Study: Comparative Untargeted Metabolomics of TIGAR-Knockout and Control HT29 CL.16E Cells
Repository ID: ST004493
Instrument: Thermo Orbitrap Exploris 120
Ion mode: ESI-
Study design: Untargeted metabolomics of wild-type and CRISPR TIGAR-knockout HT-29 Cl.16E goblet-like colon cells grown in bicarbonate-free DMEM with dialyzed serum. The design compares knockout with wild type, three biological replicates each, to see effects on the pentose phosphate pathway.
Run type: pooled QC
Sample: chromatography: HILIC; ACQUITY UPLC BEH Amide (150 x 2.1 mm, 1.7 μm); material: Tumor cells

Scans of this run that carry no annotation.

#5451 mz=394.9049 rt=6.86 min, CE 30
TOP [above 70% of base peak] | 202.0788
HIGH [30-70%] | 203.0860
MID [10-30%] | 376.8978	201.0710
LOW [below 10%] | 274.8843	78.9591

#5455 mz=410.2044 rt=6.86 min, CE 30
TOP [above 70% of base peak] | 202.0788
HIGH [30-70%] | 203.0858
LOW [below 10%] | 374.8542	373.8582	201.0716	96.9698	78.9589

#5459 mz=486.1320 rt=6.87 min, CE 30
TOP [above 70% of base peak] | 202.0788
HIGH [30-70%] | 203.0861
MID [10-30%] | 201.0710	96.9696	78.9591
LOW [below 10%] | 311.1696	202.1022

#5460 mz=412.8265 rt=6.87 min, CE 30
TOP [above 70% of base peak] | 202.0788
HIGH [30-70%] | 203.0863
LOW [below 10%] | 412.8228	258.8837	201.0708

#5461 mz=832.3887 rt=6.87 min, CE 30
TOP [above 70% of base peak] | 202.0788
HIGH [30-70%] | 203.0861
LOW [below 10%] | 201.0718	96.9703

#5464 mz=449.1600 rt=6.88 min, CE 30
TOP [above 70% of base peak] | 202.0788
HIGH [30-70%] | 203.0860
MID [10-30%] | 201.0708

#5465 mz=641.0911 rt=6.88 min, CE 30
TOP [above 70% of base peak] | 202.0788
HIGH [30-70%] | 203.0863
MID [10-30%] | 201.0711
LOW [below 10%] | 94.9973

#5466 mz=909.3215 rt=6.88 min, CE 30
TOP [above 70% of base peak] | 202.0788
HIGH [30-70%] | 203.0860
LOW [below 10%] | 545.1755	201.0720	179.0563

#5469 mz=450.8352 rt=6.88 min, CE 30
TOP [above 70% of base peak] | 202.0788
HIGH [30-70%] | 203.0863
MID [10-30%] | 201.0716
LOW [below 10%] | 96.9696	78.9592

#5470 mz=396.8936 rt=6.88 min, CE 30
TOP [above 70% of base peak] | 202.0788
HIGH [30-70%] | 203.0862
MID [10-30%] | 201.0713
LOW [below 10%] | 78.9590

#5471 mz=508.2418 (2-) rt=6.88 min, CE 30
TOP [above 70% of base peak] | 202.0788
HIGH [30-70%] | 203.0862
MID [10-30%] | 201.0714

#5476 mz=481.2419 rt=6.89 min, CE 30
TOP [above 70% of base peak] | 202.0788
HIGH [30-70%] | 203.0861
MID [10-30%] | 201.0716
LOW [below 10%] | 158.9253

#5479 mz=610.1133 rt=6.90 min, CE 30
TOP [above 70% of base peak] | 202.0788
HIGH [30-70%] | 203.0865
MID [10-30%] | 201.0712
LOW [below 10%] | 306.0772

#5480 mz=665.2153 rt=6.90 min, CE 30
TOP [above 70% of base peak] | 202.0788
HIGH [30-70%] | 203.0865
MID [10-30%] | 201.0726
LOW [below 10%] | 383.1196	179.0571

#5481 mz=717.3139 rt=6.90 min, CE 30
TOP [above 70% of base peak] | 202.0788
HIGH [30-70%] | 203.0861
MID [10-30%] | 201.0717

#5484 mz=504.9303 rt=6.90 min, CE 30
TOP [above 70% of base peak] | 202.0788
HIGH [30-70%] | 203.0863
MID [10-30%] | 201.0707
LOW [below 10%] | 158.9258

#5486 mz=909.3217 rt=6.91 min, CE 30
TOP [above 70% of base peak] | 202.0788
HIGH [30-70%] | 203.0867
LOW [below 10%] | 201.0709

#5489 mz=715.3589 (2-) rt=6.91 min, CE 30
TOP [above 70% of base peak] | 202.0788
HIGH [30-70%] | 203.0867
MID [10-30%] | 201.0719

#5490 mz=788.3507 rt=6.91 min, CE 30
TOP [above 70% of base peak] | 202.0788
HIGH [30-70%] | 203.0859
LOW [below 10%] | 201.0708

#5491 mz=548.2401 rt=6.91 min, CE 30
TOP [above 70% of base peak] | 202.0788
HIGH [30-70%] | 203.0863
MID [10-30%] | 201.0722

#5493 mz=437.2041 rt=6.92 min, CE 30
TOP [above 70% of base peak] | 202.0788
HIGH [30-70%] | 203.0861
MID [10-30%] | 316.8634	201.0714	96.9695	78.9592
LOW [below 10%] | 418.8765	418.8086	197.0933	126.0561

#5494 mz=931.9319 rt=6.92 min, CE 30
TOP [above 70% of base peak] | 202.0788
HIGH [30-70%] | 203.0861
MID [10-30%] | 201.0712

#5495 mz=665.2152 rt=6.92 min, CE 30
TOP [above 70% of base peak] | 202.0788
HIGH [30-70%] | 203.0864
MID [10-30%] | 201.0722

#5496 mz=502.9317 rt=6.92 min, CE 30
TOP [above 70% of base peak] | 202.0788
HIGH [30-70%] | 203.0864
LOW [below 10%] | 278.8731	201.0707	111.0091

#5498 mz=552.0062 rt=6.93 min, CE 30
TOP [above 70% of base peak] | 202.0788
HIGH [30-70%] | 203.0862	158.9254
MID [10-30%] | 201.0724	176.9363	96.9695	78.9591
LOW [below 10%] | 472.0404

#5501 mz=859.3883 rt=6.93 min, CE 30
TOP [above 70% of base peak] | 202.0788
HIGH [30-70%] | 203.0863
MID [10-30%] | 201.0719

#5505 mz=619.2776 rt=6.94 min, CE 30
TOP [above 70% of base peak] | 202.0788
HIGH [30-70%] | 203.0860
LOW [below 10%] | 201.0722

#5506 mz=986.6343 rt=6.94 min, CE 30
TOP [above 70% of base peak] | 202.0788
HIGH [30-70%] | 203.0865
MID [10-30%] | 201.0713

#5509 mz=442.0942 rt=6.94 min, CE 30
TOP [above 70% of base peak] | 202.0788
HIGH [30-70%] | 203.0863
MID [10-30%] | 201.0720
LOW [below 10%] | 78.9593

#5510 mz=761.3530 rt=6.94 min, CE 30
TOP [above 70% of base peak] | 202.0788
HIGH [30-70%] | 203.0863
LOW [below 10%] | 201.0715
